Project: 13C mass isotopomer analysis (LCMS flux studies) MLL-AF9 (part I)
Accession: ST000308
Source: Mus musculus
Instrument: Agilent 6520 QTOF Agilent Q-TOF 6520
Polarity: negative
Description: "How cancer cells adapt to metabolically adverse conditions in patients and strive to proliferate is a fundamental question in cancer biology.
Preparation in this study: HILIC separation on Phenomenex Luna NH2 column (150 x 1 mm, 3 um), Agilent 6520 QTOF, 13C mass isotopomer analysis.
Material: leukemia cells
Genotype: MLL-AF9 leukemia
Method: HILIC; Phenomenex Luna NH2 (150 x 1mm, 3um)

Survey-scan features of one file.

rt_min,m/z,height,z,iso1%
34.19,443.231,2.5e3,-,-
34.19,517.145,1.5e3,-,-
34.19,690.511,1.3e3,-,-
34.26,805.985,2.5e3,-,-
34.27,466.148,1.6e3,-,-
34.31,199.169,1.2e3,-,-
34.34,331.101,1.5e3,-,-
34.39,580.075,1.3e3,-,-
34.41,824.619,1.2e3,-,-
34.47,466.158,2.0e3,-,-
34.52,823.606,1.3e3,-,-
34.54,603.490,1.2e3,-,-
34.56,331.096,1.5e3,-,-
34.66,443.238,2.1e3,-,-
34.66,445.225,1.3e3,-,-
34.76,826.502,1.4e3,-,-
34.77,603.498,1.6e3,-,-
34.84,822.620,2.8e3,-,-
